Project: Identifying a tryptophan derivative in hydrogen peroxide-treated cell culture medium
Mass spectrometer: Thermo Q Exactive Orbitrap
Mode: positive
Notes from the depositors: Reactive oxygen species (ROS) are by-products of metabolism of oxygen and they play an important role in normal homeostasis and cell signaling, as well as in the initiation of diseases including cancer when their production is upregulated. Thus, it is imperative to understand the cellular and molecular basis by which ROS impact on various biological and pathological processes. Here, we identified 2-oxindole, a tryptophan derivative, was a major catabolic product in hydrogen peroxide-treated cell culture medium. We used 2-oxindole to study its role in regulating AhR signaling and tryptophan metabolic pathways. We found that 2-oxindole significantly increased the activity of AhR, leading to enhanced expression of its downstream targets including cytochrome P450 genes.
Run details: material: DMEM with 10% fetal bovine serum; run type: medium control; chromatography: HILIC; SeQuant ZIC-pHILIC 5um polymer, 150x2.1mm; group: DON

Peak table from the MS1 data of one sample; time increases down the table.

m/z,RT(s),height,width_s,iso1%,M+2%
279.2501,1483,9.1e4,44,-,-
463.8976,1483,8.1e4,23,-,-
212.8788,1483,5.8e4,47,-,-
78.2669,1483,5.3e4,39,-,-
549.0972,1483,4.6e4,34,-,-
717.3294,1485,4.0e5,43,-,-
656.8006,1485,2.6e5,30,-,-
759.8212,1485,2.6e5,42,-,-
664.8483,1485,1.9e5,39,-,-
426.8673,1485,1.7e5,45,-,-
572.8053,1485,1.5e5,30,-,-
864.8141,1485,1.0e5,40,-,-
834.7861,1485,8.3e4,19,-,-
820.8193,1485,8.3e4,38,-,-
128.5518,1485,8.2e4,51,-,-
686.8301,1487,1.8e5,21,-,-
615.8131,1487,1.1e5,38,-,-
602.8481,1487,1.1e5,43,-,-
666.3206,1487,9.9e4,40,-,-
128.9355,1487,8.2e4,21,-,-
865.7849,1487,7.9e4,39,-,-
461.6215,1487,7.7e4,32,-,-
571.3470,1487,6.4e4,15,-,-
129.3568,1487,6.4e4,17,-,-
128.8740,1488,4.7e5,14,-,-
393.8629,1490,1.5e5,47,-,-
168.9856,1492,4.6e5,16,-,-
274.9930,1492,2.7e5,28,-,-
297.0113,1492,1.4e5,30,-,-
340.7638,1492,6.8e4,15,-,-
208.9930,1492,4.4e4,13,-,-
234.8502,1494,3.4e5,23,-,-
129.1301,1494,1.0e5,51,-,-
128.9338,1494,7.7e4,17,-,-
371.8809,1494,5.1e4,21,-,-
319.8947,1494,4.4e4,20,-,-
374.8564,1495,8.9e4,15,-,-
252.0245,1495,7.5e4,9,-,-
132.9642,1495,6.0e4,10,-,-
580.8659,1495,5.7e4,5,-,-
